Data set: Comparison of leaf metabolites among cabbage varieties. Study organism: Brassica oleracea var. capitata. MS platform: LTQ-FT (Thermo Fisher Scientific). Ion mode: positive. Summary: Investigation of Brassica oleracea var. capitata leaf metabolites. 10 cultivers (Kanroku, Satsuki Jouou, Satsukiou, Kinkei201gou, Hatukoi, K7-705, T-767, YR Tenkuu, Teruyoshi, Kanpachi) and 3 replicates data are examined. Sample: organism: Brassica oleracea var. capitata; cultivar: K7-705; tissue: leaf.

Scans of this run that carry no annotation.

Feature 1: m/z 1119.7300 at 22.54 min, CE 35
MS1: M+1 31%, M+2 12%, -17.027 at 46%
| m/z | rel. int. |
|---|---|
| 1101.1886 | 100 |
| 1047.1969 | 91 |
| 1086.9941 | 90 |
| 895.5299 | 61 |
| 939.3655 | 60 |
| 1055.4026 | 51 |
| 957.1298 | 45 |
| 667.6104 | 38 |
| 921.3033 | 33 |
| 1078.2361 | 27 |
| 789.4191 | 27 |
| 938.3392 | 23 |
| 481.3136 | 22 |
| 839.2090 | 21 |
| 979.6345 | 13 |
| 736.8651 | 11 |

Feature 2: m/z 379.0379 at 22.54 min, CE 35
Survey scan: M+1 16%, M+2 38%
| m/z | rel. int. |
|---|---|
| 310.9368 | 100 |
| 309.9593 | 32 |

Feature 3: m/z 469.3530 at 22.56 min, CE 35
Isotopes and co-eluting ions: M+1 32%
| m/z | rel. int. |
|---|---|
| 340.0332 | 100 |
| 323.0335 | 69 |
| 451.3185 | 27 |
| 452.1717 | 19 |
| 395.1279 | 15 |
| 413.0454 | 12 |
| 403.1579 | 9 |
| 265.2487 | 8 |
| 147.0993 | 7 |
| 204.1510 | 5 |
| 248.2210 | 5 |
| 422.7538 | 5 |
| 394.3373 | 5 |
| 340.8749 | 4 |
| 410.2222 | 4 |
| 447.2274 | 4 |
| 368.6655 | 4 |
| 420.1565 | 4 |
| 313.0812 | 3 |
| 350.1750 | 3 |
| 388.0795 | 3 |
| 414.9910 | 3 |

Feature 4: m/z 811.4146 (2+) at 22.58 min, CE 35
| m/z | rel. int. |
|---|---|
| 736.6525 | 100 |
| 680.1645 | 47 |
| 788.1328 | 18 |
| 737.4500 | 18 |
| 722.7175 | 14 |
| 1165.6154 | 13 |
| 1164.5649 | 13 |
| 666.1430 | 10 |
| 681.1115 | 8 |
| 801.9843 | 6 |
| 1065.5029 | 5 |
| 1221.5535 | 5 |
| 793.2299 | 5 |
| 794.1055 | 5 |
| 1222.5951 | 4 |
| 788.8708 | 4 |
| 1166.5092 | 4 |
| 1066.4950 | 4 |
| 994.4617 | 4 |
| 727.7471 | 3 |
| 666.9495 | 3 |

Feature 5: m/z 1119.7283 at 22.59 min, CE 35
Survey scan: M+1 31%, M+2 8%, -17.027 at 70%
| m/z | rel. int. |
|---|---|
| 1091.6443 | 100 |
| 782.0229 | 61 |
| 623.3522 | 52 |
| 876.2856 | 50 |
| 811.9270 | 48 |
| 885.2560 | 38 |
| 896.8881 | 29 |
| 1021.1306 | 26 |
| 621.1259 | 21 |
| 635.3695 | 17 |
| 956.3359 | 16 |
| 616.2153 | 16 |
| 765.4499 | 15 |
| 921.5377 | 15 |

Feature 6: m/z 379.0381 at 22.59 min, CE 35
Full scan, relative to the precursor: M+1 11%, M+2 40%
| m/z | rel. int. |
|---|---|
| 310.9837 | 100 |
| 309.9686 | 33 |

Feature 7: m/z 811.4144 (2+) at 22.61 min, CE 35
| m/z | rel. int. |
|---|---|
| 737.0067 | 100 |
| 680.1600 | 61 |
| 736.3552 | 49 |
| 788.4826 | 22 |
| 1165.6470 | 19 |
| 666.1118 | 18 |
| 1164.6274 | 16 |
| 722.7692 | 16 |
| 680.9930 | 12 |
| 793.6974 | 10 |
| 1222.5868 | 10 |
| 1066.4784 | 8 |
| 787.8598 | 7 |
| 727.7780 | 7 |
| 1065.5215 | 6 |
| 738.0305 | 6 |
| 666.9729 | 5 |
| 801.6682 | 5 |
| 995.4745 | 4 |
| 1221.5238 | 4 |
| 1166.6431 | 4 |
| 456.2651 | 4 |
| 723.5121 | 3 |
| 994.4671 | 3 |
| 1223.5907 | 3 |
| 802.3898 | 3 |
| 308.2758 | 3 |

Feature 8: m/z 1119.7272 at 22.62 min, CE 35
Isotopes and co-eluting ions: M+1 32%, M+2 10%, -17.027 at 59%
| m/z | rel. int. |
|---|---|
| 1045.7668 | 100 |
| 980.7145 | 100 |
| 828.2512 | 53 |
| 784.3174 | 41 |
| 562.3672 | 39 |
| 948.9443 | 32 |
| 820.2462 | 26 |
| 606.5392 | 25 |
| 1092.8146 | 21 |
| 613.3732 | 19 |
| 817.4585 | 19 |
| 785.9987 | 12 |
| 632.4615 | 10 |

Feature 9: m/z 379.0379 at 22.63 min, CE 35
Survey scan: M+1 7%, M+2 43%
| m/z | rel. int. |
|---|---|
| 310.9646 | 100 |
| 310.0139 | 32 |

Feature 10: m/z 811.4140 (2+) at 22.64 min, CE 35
| m/z | rel. int. |
|---|---|
| 736.6915 | 100 |
| 680.5018 | 35 |
| 737.4451 | 26 |
| 679.8089 | 21 |
| 788.2512 | 20 |
| 1165.5724 | 16 |
| 1164.5444 | 13 |
| 666.0699 | 12 |
| 722.7147 | 11 |
| 1222.5889 | 6 |
| 793.9494 | 6 |
| 1066.4233 | 5 |
| 1221.5366 | 5 |
| 793.2584 | 5 |
| 727.6944 | 5 |
| 1065.5073 | 5 |
| 788.9988 | 5 |
| 723.3990 | 4 |
| 802.0584 | 4 |
| 728.4837 | 4 |
| 666.9793 | 4 |
| 1166.5920 | 3 |

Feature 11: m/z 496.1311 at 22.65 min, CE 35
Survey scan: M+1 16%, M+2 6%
| m/z | rel. int. |
|---|---|
| 367.0037 | 100 |
| 221.0427 | 12 |
| 237.9572 | 8 |

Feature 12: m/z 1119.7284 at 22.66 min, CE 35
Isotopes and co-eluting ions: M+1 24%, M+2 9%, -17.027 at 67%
| m/z | rel. int. |
|---|---|
| 1101.4185 | 100 |
| 951.2714 | 59 |
| 895.0977 | 44 |
| 911.5499 | 42 |
| 1087.0742 | 34 |
| 751.0465 | 25 |
| 934.7823 | 22 |
| 732.2854 | 20 |
| 1040.2004 | 19 |
| 828.4957 | 19 |
| 1061.6473 | 12 |
| 773.4105 | 9 |

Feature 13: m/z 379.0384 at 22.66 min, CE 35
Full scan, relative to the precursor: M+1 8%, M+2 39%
| m/z | rel. int. |
|---|---|
| 310.9623 | 100 |
| 310.0582 | 44 |

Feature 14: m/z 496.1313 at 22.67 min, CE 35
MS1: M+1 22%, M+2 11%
| m/z | rel. int. |
|---|---|
| 367.0392 | 100 |
| 221.0735 | 12 |
| 237.9992 | 7 |

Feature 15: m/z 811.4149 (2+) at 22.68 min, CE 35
| m/z | rel. int. |
|---|---|
| 736.7473 | 100 |
| 680.5480 | 40 |
| 737.4427 | 28 |
| 788.5058 | 19 |
| 1165.5098 | 15 |
| 679.8632 | 13 |
| 723.2805 | 11 |
| 1164.4874 | 9 |
| 666.0984 | 9 |
| 1222.5645 | 7 |
| 794.0396 | 7 |
| 722.6304 | 6 |
| 728.0855 | 6 |
| 1066.4845 | 6 |
| 1166.6162 | 5 |
| 681.3750 | 4 |
| 1065.4985 | 4 |
| 793.2717 | 4 |
| 667.0268 | 4 |
| 802.0303 | 4 |
| 671.7161 | 4 |
| 995.4951 | 3 |
| 1221.5769 | 3 |

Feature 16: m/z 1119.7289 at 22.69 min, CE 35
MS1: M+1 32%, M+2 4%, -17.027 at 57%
| m/z | rel. int. |
|---|---|
| 1101.1791 | 100 |
| 1055.3147 | 53 |
| 1088.0500 | 36 |
| 957.3848 | 31 |
| 718.4448 | 30 |
| 967.9093 | 20 |
| 1099.6108 | 16 |
| 713.4465 | 16 |
| 1063.3735 | 16 |
| 360.2373 | 13 |
| 956.4808 | 6 |
| 1091.9380 | 6 |

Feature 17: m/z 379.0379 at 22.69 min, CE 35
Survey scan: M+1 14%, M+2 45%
| m/z | rel. int. |
|---|---|
| 310.9625 | 100 |
| 310.0001 | 32 |

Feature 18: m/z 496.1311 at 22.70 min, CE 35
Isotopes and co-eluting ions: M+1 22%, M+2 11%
| m/z | rel. int. |
|---|---|
| 367.0707 | 100 |
| 221.0295 | 11 |
| 237.9497 | 8 |

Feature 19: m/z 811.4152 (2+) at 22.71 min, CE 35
| m/z | rel. int. |
|---|---|
| 736.8271 | 100 |
| 680.1346 | 41 |
| 737.6039 | 19 |
| 1165.5474 | 18 |
| 788.2214 | 14 |
| 680.9556 | 14 |
| 666.3489 | 12 |
| 722.8320 | 12 |
| 1222.6287 | 7 |
| 1066.5159 | 7 |
| 1164.5330 | 7 |
| 793.6382 | 7 |
| 728.0585 | 6 |
| 1166.5000 | 6 |
| 789.0620 | 5 |
| 1065.4987 | 5 |
| 723.5106 | 4 |
| 1221.4923 | 4 |

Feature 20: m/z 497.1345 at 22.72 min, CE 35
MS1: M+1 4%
| m/z | rel. int. |
|---|---|
| 368.0478 | 100 |
| 367.0676 | 66 |
| 221.0054 | 14 |
| 237.9683 | 8 |
| 222.0247 | 6 |
| 239.0737 | 6 |

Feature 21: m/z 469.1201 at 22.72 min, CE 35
| m/z | rel. int. |
|---|---|
| 340.0060 | 100 |
| 210.9761 | 5 |
| 264.9989 | 3 |
| 394.1444 | 3 |

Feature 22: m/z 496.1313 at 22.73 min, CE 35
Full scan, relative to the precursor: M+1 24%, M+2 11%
| m/z | rel. int. |
|---|---|
| 367.0125 | 100 |
| 221.0818 | 12 |
| 237.9790 | 9 |

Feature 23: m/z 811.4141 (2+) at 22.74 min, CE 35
| m/z | rel. int. |
|---|---|
| 736.6730 | 100 |
| 680.1939 | 54 |
| 737.5247 | 29 |
| 788.2867 | 19 |
| 1165.5728 | 16 |
| 681.0848 | 15 |
| 666.1199 | 15 |
| 722.8268 | 13 |
| 1164.5284 | 10 |
| 788.9222 | 8 |
| 793.2175 | 7 |
| 1066.5579 | 6 |
| 1065.4731 | 6 |
| 1222.5959 | 6 |
| 1221.6263 | 6 |
| 728.3066 | 5 |
| 723.5217 | 5 |
| 793.8316 | 4 |
| 801.9656 | 4 |
| 667.0630 | 4 |
| 1166.7236 | 3 |
| 1223.6372 | 3 |

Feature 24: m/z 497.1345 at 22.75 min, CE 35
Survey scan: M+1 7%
| m/z | rel. int. |
|---|---|
| 368.0537 | 100 |
| 367.0714 | 69 |
| 221.0113 | 14 |
| 237.9805 | 8 |
| 221.9972 | 8 |
| 239.0197 | 5 |

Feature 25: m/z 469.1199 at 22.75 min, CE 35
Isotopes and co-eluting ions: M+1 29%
| m/z | rel. int. |
|---|---|
| 340.0285 | 100 |
| 211.0181 | 6 |
| 265.1103 | 3 |

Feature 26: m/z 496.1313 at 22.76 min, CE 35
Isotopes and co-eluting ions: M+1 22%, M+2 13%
| m/z | rel. int. |
|---|---|
| 367.0449 | 100 |
| 221.0205 | 13 |
| 238.0540 | 7 |

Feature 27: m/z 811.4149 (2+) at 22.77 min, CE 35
| m/z | rel. int. |
|---|---|
| 736.6944 | 100 |
| 680.1639 | 56 |
| 737.4702 | 28 |
| 788.5596 | 20 |
| 722.7489 | 17 |
| 1165.5742 | 15 |
| 1164.5696 | 14 |
| 666.1359 | 13 |
| 680.9807 | 12 |
| 793.2241 | 8 |
| 794.0217 | 7 |
| 1222.5853 | 7 |
| 1065.5530 | 6 |
| 728.1073 | 6 |
| 1221.5551 | 6 |
| 1166.6564 | 5 |
| 801.9810 | 5 |
| 1066.5330 | 5 |
| 666.9099 | 5 |
| 787.7604 | 4 |
| 995.4838 | 4 |
| 723.6162 | 4 |
| 994.4514 | 4 |
| 1223.5532 | 4 |

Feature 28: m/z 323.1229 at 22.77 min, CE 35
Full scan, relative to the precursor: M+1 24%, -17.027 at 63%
| m/z | rel. int. |
|---|---|
| 306.0194 | 100 |

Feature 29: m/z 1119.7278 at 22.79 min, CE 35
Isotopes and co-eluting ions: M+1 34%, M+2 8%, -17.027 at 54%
| m/z | rel. int. |
|---|---|
| 543.4786 | 100 |
| 1055.4674 | 84 |
| 1101.8875 | 67 |
| 1091.9241 | 64 |
| 1008.6852 | 47 |
| 1070.2104 | 45 |
| 861.0339 | 42 |
| 828.2108 | 42 |
| 893.3430 | 39 |
| 1100.7651 | 33 |
| 521.1718 | 28 |
| 707.3699 | 25 |
| 1056.9475 | 22 |
| 751.2437 | 14 |
| 1076.7440 | 13 |

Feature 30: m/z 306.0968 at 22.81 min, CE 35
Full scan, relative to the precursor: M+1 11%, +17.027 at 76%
| m/z | rel. int. |
|---|---|
| 130.0851 | 100 |

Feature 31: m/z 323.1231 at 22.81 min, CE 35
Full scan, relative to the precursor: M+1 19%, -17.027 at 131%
| m/z | rel. int. |
|---|---|
| 306.0329 | 100 |

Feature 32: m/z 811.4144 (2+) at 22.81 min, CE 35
| m/z | rel. int. |
|---|---|
| 736.7033 | 100 |
| 680.4951 | 44 |
| 737.5443 | 23 |
| 679.8084 | 22 |
| 788.5416 | 19 |
| 666.1118 | 15 |
| 1164.5980 | 14 |
| 1165.5564 | 12 |
| 722.6855 | 10 |
| 787.7256 | 7 |
| 793.4102 | 7 |
| 1065.4769 | 7 |
| 1221.6389 | 5 |
| 727.6992 | 5 |
| 1066.5596 | 5 |
| 723.4323 | 4 |
| 1222.5197 | 4 |
| 794.1440 | 4 |
| 994.4169 | 4 |
| 1166.5438 | 3 |
| 995.4489 | 3 |

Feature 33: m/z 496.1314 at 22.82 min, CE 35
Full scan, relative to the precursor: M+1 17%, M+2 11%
| m/z | rel. int. |
|---|---|
| 367.0013 | 100 |
| 220.9773 | 11 |
| 238.0072 | 9 |

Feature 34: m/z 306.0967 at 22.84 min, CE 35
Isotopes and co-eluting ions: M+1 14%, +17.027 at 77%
| m/z | rel. int. |
|---|---|
| 130.1118 | 100 |

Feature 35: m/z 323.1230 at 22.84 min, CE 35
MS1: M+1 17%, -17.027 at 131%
| m/z | rel. int. |
|---|---|
| 306.0190 | 100 |

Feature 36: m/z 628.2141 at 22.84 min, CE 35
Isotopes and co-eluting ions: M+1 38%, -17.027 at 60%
| m/z | rel. int. |
|---|---|
| 609.3939 | 100 |
| 610.4764 | 54 |
| 415.3934 | 44 |
| 414.2098 | 33 |
| 413.4648 | 20 |
| 595.3022 | 13 |
| 396.8327 | 11 |
| 195.0069 | 9 |
| 596.3140 | 9 |
| 553.2051 | 7 |
| 341.4027 | 7 |
| 436.3005 | 6 |
| 311.0176 | 6 |
| 522.1481 | 5 |
| 568.2204 | 5 |
| 382.2228 | 4 |
| 448.5492 | 4 |
| 452.1658 | 4 |
| 350.0829 | 4 |
| 381.2214 | 4 |
| 466.5533 | 4 |
| 417.2347 | 4 |
| 383.4557 | 4 |
| 608.2276 | 4 |
| 592.4267 | 3 |

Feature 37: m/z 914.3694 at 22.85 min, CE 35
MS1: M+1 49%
| m/z | rel. int. |
|---|---|
| 608.5085 | 100 |
| 734.5078 | 94 |
| 880.3572 | 62 |
| 342.2697 | 55 |
| 897.3244 | 52 |
| 707.6678 | 46 |
| 609.4907 | 43 |
| 593.3405 | 42 |
| 737.2677 | 42 |
| 752.7211 | 42 |
| 358.0250 | 38 |
| 394.2914 | 36 |
| 357.3256 | 32 |
| 520.0283 | 32 |
| 702.1121 | 32 |
| 359.3633 | 30 |
| 672.0692 | 29 |
| 450.4442 | 24 |
| 767.3439 | 24 |
| 361.0612 | 22 |
| 799.8737 | 21 |
| 785.2012 | 21 |
| 896.0302 | 21 |
| 382.2484 | 20 |
| 800.6646 | 19 |
| 674.6293 | 17 |
| 700.4756 | 16 |
| 502.7292 | 16 |

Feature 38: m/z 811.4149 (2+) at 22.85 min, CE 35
| m/z | rel. int. |
|---|---|
| 736.6572 | 100 |
| 680.4781 | 36 |
| 679.8298 | 23 |
| 737.4475 | 21 |
| 788.1740 | 15 |
| 1165.5459 | 15 |
| 666.1938 | 12 |
| 1164.5209 | 12 |
| 723.0552 | 10 |
| 793.6683 | 9 |
| 788.8745 | 7 |
| 1221.5699 | 6 |
| 1222.5712 | 6 |
| 801.7596 | 5 |
| 1065.4009 | 5 |
| 1066.4075 | 5 |
| 666.9564 | 4 |
| 727.7512 | 4 |
| 722.3356 | 4 |
| 794.4757 | 4 |
| 1166.5245 | 3 |
| 308.1969 | 3 |
| 681.5366 | 3 |

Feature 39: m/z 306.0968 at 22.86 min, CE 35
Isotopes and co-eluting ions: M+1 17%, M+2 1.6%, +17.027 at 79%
| m/z | rel. int. |
|---|---|
| 130.0876 | 100 |

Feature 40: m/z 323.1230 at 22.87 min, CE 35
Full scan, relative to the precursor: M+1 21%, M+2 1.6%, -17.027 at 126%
| m/z | rel. int. |
|---|---|
| 306.0117 | 100 |

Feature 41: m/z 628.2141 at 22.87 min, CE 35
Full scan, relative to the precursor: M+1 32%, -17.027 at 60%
| m/z | rel. int. |
|---|---|
| 609.2150 | 100 |
| 610.3603 | 79 |
| 414.3244 | 32 |
| 415.3809 | 26 |
| 569.4222 | 25 |
| 596.1572 | 25 |
| 416.2622 | 24 |
| 397.3566 | 20 |
| 452.4317 | 13 |
| 466.2826 | 13 |
| 387.1602 | 13 |
| 461.9675 | 12 |
| 365.1895 | 11 |
| 479.6660 | 11 |
| 478.8342 | 11 |
| 211.1754 | 10 |
| 612.1392 | 9 |
| 547.2433 | 9 |
| 287.2122 | 8 |
| 456.2794 | 8 |
| 448.3538 | 7 |
| 383.0393 | 6 |
| 487.1771 | 6 |
| 413.2441 | 6 |
| 375.3618 | 6 |
| 499.2920 | 5 |
| 439.2930 | 5 |
| 558.5670 | 5 |

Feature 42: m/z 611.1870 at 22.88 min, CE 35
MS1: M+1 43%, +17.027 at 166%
| m/z | rel. int. |
|---|---|
| 449.2606 | 100 |
| 398.2445 | 85 |
| 397.3785 | 53 |
| 448.2756 | 40 |
| 578.2872 | 29 |
| 399.1946 | 13 |
| 450.3076 | 12 |
| 195.1402 | 12 |
| 437.2007 | 11 |
| 366.2183 | 11 |
| 369.2130 | 10 |
| 196.1768 | 7 |
| 368.3055 | 7 |
| 579.2552 | 7 |
| 365.2128 | 6 |
| 236.1273 | 6 |
| 436.1845 | 5 |
| 435.2765 | 4 |
| 367.2040 | 4 |
| 593.2857 | 3 |

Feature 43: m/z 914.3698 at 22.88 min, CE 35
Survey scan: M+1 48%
| m/z | rel. int. |
|---|---|
| 896.2463 | 100 |
| 358.1989 | 75 |
| 849.0050 | 62 |
| 752.2418 | 55 |
| 702.4350 | 45 |
| 482.3184 | 34 |
| 593.5354 | 32 |
| 608.5344 | 31 |
| 431.2122 | 31 |
| 357.1854 | 31 |
| 654.5941 | 30 |
| 298.2966 | 28 |
| 609.3549 | 27 |
| 591.0640 | 27 |
| 828.5156 | 26 |
| 604.9453 | 26 |
| 340.1058 | 26 |
| 475.4415 | 26 |
| 626.3399 | 25 |
| 686.0098 | 22 |
| 406.0937 | 22 |
| 701.1869 | 21 |
| 716.2199 | 19 |
| 897.3433 | 19 |
| 619.0906 | 18 |
| 887.0508 | 18 |
| 737.3749 | 17 |
| 842.3538 | 16 |

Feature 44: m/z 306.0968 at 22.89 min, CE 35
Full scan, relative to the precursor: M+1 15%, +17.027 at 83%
| m/z | rel. int. |
|---|---|
| 130.1553 | 100 |

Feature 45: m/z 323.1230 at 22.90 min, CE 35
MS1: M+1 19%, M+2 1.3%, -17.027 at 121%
| m/z | rel. int. |
|---|---|
| 306.0961 | 100 |

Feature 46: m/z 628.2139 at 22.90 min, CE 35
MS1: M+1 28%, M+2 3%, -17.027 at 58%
| m/z | rel. int. |
|---|---|
| 610.3264 | 100 |
| 416.2819 | 54 |
| 609.2466 | 53 |
| 415.2479 | 51 |
| 414.2869 | 26 |
| 542.0101 | 19 |
| 466.3623 | 17 |
| 453.3682 | 13 |
| 269.3037 | 12 |
| 596.3871 | 11 |
| 452.2141 | 11 |
| 271.1054 | 10 |
| 548.7990 | 9 |
| 375.2868 | 8 |
| 397.2294 | 8 |
| 517.5224 | 8 |
| 462.3647 | 7 |
| 435.2188 | 7 |
| 478.8470 | 6 |
| 547.2518 | 6 |
| 463.3406 | 6 |
| 573.7925 | 5 |
| 531.6961 | 5 |
| 443.2519 | 5 |
| 600.0952 | 5 |
| 402.3734 | 5 |
| 400.0650 | 5 |
| 476.1802 | 5 |

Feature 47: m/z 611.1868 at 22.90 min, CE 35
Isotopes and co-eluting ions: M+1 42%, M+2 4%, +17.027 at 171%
| m/z | rel. int. |
|---|---|
| 449.2231 | 100 |
| 398.2686 | 97 |
| 397.2651 | 45 |
| 448.1817 | 44 |
| 578.2762 | 36 |
| 450.2819 | 16 |
| 399.3207 | 15 |
| 437.2686 | 14 |
| 195.1375 | 13 |
| 366.2122 | 11 |
| 436.2410 | 9 |
| 369.2673 | 9 |
| 579.3671 | 7 |
| 365.2052 | 6 |
| 236.1989 | 6 |
| 196.2277 | 6 |
| 237.2659 | 4 |
| 592.2892 | 4 |
| 368.2433 | 4 |
| 367.3924 | 4 |
| 435.2261 | 3 |

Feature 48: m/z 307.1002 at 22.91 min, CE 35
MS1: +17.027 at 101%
| m/z | rel. int. |
|---|---|
| 131.1612 | 100 |
| 130.0979 | 72 |

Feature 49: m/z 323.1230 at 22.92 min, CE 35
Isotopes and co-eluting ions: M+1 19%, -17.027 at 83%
| m/z | rel. int. |
|---|---|
| 305.9843 | 100 |

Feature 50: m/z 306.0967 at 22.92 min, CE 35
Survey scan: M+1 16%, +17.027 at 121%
| m/z | rel. int. |
|---|---|
| 130.0537 | 100 |

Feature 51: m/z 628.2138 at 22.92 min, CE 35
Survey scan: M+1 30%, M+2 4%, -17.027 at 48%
| m/z | rel. int. |
|---|---|
| 609.2013 | 100 |
| 610.3243 | 85 |
| 415.3224 | 73 |
| 414.3385 | 68 |
| 462.2654 | 26 |
| 413.1915 | 22 |
| 436.3470 | 20 |
| 395.3836 | 19 |
| 327.1544 | 18 |
| 607.1881 | 12 |
| 594.4819 | 11 |
| 224.1667 | 10 |
| 455.2255 | 10 |
| 450.5393 | 9 |
| 448.2733 | 9 |
| 611.0703 | 9 |
| 453.0354 | 8 |
| 528.7342 | 8 |
| 416.3221 | 8 |
| 596.4521 | 8 |
| 382.1614 | 8 |
| 397.4493 | 7 |
| 486.8971 | 6 |
| 499.5894 | 6 |
| 197.1096 | 6 |
| 578.2410 | 5 |
| 418.2878 | 5 |
| 324.2388 | 4 |
